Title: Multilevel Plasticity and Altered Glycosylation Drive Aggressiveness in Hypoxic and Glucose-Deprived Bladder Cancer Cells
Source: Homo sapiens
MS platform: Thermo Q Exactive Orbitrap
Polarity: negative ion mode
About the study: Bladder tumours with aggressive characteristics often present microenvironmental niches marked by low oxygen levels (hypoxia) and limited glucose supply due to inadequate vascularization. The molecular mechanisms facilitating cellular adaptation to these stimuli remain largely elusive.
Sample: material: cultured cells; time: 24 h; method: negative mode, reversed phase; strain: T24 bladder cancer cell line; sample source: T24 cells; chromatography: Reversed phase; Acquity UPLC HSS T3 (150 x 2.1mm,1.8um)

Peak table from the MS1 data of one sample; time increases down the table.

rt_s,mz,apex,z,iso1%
301,127.112,1.3e5,-,-
301,467.836,1.1e5,-,-
301,321.874,8.0e4,-,-
301,129.091,7.6e4,-,-
301,308.908,6.7e4,-,-
302,248.016,9.0e4,-,-
302,326.904,6.0e4,-,-
304,139.112,2.5e5,-,-
304,327.849,2.4e5,-,-
304,215.165,1.3e5,-,-
304,308.886,8.4e4,-,-
304,337.892,8.0e4,-,-
304,328.837,7.8e4,-,-
304,147.014,7.1e4,-,-
304,341.837,7.1e4,-,-
304,307.938,6.8e4,-,-
304,174.894,6.0e4,-,-
305,179.071,1.7e5,-,-
305,242.900,1.5e5,-,-
305,483.808,1.3e5,-,-
305,341.848,1.2e5,-,-
305,440.817,1.2e5,-,-
305,213.150,9.0e4,-,-
305,311.859,6.4e4,-,-
306,171.871,5.8e4,-,-
308,241.911,2.1e5,-,-
308,367.013,8.7e4,-,-
308,332.795,7.7e4,-,-
309,227.129,2.5e5,-,-
309,338.920,1.0e5,-,-
309,375.817,7.9e4,-,-
310,297.172,3.4e5,-,-
310,357.827,1.3e5,-,-
310,518.833,8.8e4,-,-
310,83.024,6.4e4,-,-
310,187.929,6.4e4,-,-
310,362.875,5.7e4,-,-
312,184.876,1.9e5,-,-
312,199.134,1.2e5,-,-
312,146.944,8.4e4,-,-
313,216.884,1.7e5,-,-
313,214.891,1.3e5,-,-
313,161.884,1.2e5,-,-
313,174.963,1.1e5,-,-
313,265.852,9.7e4,-,-
314,614.228,5.5e5,-,-
314,552.257,4.3e5,-,-
314,187.134,2.8e5,-,-
314,601.184,1.6e5,-,-
314,213.917,1.3e5,-,-
314,120.898,9.1e4,-,-
314,418.896,7.7e4,-,-
314,103.039,7.6e4,-,-
314,299.825,7.2e4,-,-
314,159.066,7.2e4,-,-
314,372.989,7.1e4,-,-
314,139.006,6.6e4,-,-
316,424.249,4.7e5,1,22
316,598.251,1.4e5,-,-
316,225.909,1.2e5,-,-
316,620.171,1.1e5,-,-
316,243.904,1.1e5,-,-
316,199.170,1.1e5,-,-
316,274.892,1.1e5,-,-
316,187.854,9.2e4,-,-
316,714.153,9.2e4,-,-
316,75.008,7.6e4,-,-
316,308.935,7.4e4,-,-
316,218.882,6.6e4,-,-
317,187.872,1.0e5,-,-
318,221.843,8.8e4,-,-
318,249.870,8.7e4,-,-
318,241.218,6.9e4,-,-
318,127.039,6.0e4,-,-
319,166.051,2.8e5,-,-
319,177.966,8.3e4,-,-
319,310.903,7.7e4,-,-
319,748.572,7.1e4,-,-
322,225.927,5.6e5,-,-
322,176.961,1.9e5,-,-
322,211.134,9.4e4,-,-
322,226.945,8.1e4,-,-
323,149.887,7.2e4,-,-
325,373.097,2.7e5,-,-
325,217.878,1.3e5,-,-
325,298.944,1.3e5,-,-
325,214.872,1.3e5,-,-
325,150.920,1.0e5,-,-
325,320.903,8.9e4,-,-
325,218.881,7.5e4,-,-
326,598.250,5.5e5,1,37
326,138.906,4.8e5,-,-
326,125.898,4.3e5,-,-
326,528.296,3.5e5,-,-
326,275.907,3.2e5,-,-
326,574.166,3.1e5,-,-
326,243.161,2.9e5,-,-
326,652.183,2.7e5,-,-
326,202.961,2.3e5,-,-
326,556.200,2.2e5,-,-
326,205.923,2.1e5,-,-
326,143.909,1.8e5,-,-
326,168.875,1.6e5,-,-
326,631.221,1.6e5,-,-
326,184.950,1.3e5,-,-
326,134.914,1.1e5,-,-
326,187.869,1.1e5,-,-
326,108.988,1.0e5,-,-
326,267.849,9.5e4,-,-
326,178.920,8.9e4,-,-
326,124.983,6.4e4,-,-
327,536.230,5.4e5,-,-
327,141.912,5.1e5,-,-
327,265.878,5.0e5,-,-
327,714.153,4.4e5,1,29
327,940.531,3.4e5,1,50
327,913.513,3.2e5,-,-
327,536.284,3.0e5,-,-
327,730.125,3.0e5,-,-
327,572.244,2.9e5,-,-
327,292.898,2.5e5,-,-
327,590.255,2.1e5,-,-
327,174.865,2.1e5,-,-
327,569.249,2.1e5,-,-
327,568.231,1.8e5,-,-
327,151.904,1.7e5,-,-
327,238.859,1.7e5,-,-
327,92.919,1.5e5,-,-
327,199.170,1.5e5,-,-
327,680.183,1.5e5,-,-
327,606.196,1.4e5,-,-
327,325.834,1.4e5,-,-
327,154.974,1.4e5,-,-
327,582.200,1.4e5,-,-
327,124.885,1.3e5,-,-
327,248.888,1.3e5,-,-
327,628.205,1.3e5,-,-
327,591.156,1.2e5,-,-
327,331.565,1.2e5,-,-
327,240.856,1.2e5,-,-
327,121.906,1.2e5,-,-
327,576.162,1.1e5,-,-
327,171.871,9.7e4,-,-
327,80.974,9.5e4,-,-
327,296.982,8.8e4,-,-
327,718.175,8.6e4,-,-
327,169.907,8.6e4,-,-
327,211.036,8.1e4,-,-
327,713.157,7.6e4,-,-
329,178.916,4.4e5,-,-
329,195.894,4.1e5,-,-
329,161.875,4.1e5,-,-
329,620.170,2.7e5,-,-
329,542.228,2.3e5,-,-
329,267.875,1.8e5,-,-
329,729.129,1.7e5,-,-
329,682.217,1.4e5,-,-
329,340.989,1.4e5,-,-
329,151.896,1.1e5,-,-
329,544.249,9.1e4,-,-
330,604.199,3.2e5,-,-
330,145.862,3.1e5,-,-
330,223.029,2.9e5,-,-
330,230.986,2.9e5,-,-
330,198.890,2.6e5,-,-
330,188.894,2.4e5,-,-
330,166.891,2.4e5,-,-
330,357.979,2.3e5,-,-
330,270.208,1.8e5,-,-
330,698.177,1.4e5,-,-
330,134.874,1.2e5,-,-
330,161.933,1.0e5,-,-
330,146.024,7.8e4,-,-
330,341.837,6.1e4,-,-
331,179.922,2.4e5,-,-
331,350.037,1.4e5,-,-
333,124.890,4.2e5,-,-
333,187.869,1.1e5,-,-
333,334.865,1.1e5,-,-
333,289.039,1.0e5,-,-
333,375.817,8.3e4,-,-
333,241.218,7.5e4,-,-
333,296.841,7.3e4,-,-
333,209.085,6.7e4,-,-
333,122.987,6.3e4,-,-
334,130.983,3.1e5,-,-
334,408.790,9.4e4,-,-
334,171.066,8.2e4,-,-
334,75.008,7.4e4,-,-
335,102.922,1.6e5,-,-
335,146.944,8.1e4,-,-
335,269.937,6.6e4,-,-
336,253.145,4.4e5,-,-
336,214.891,1.3e5,-,-
336,174.964,1.3e5,-,-
336,483.808,1.0e5,-,-
336,396.790,9.6e4,-,-
336,369.843,8.5e4,-,-
336,185.082,8.3e4,-,-
336,147.013,8.2e4,-,-
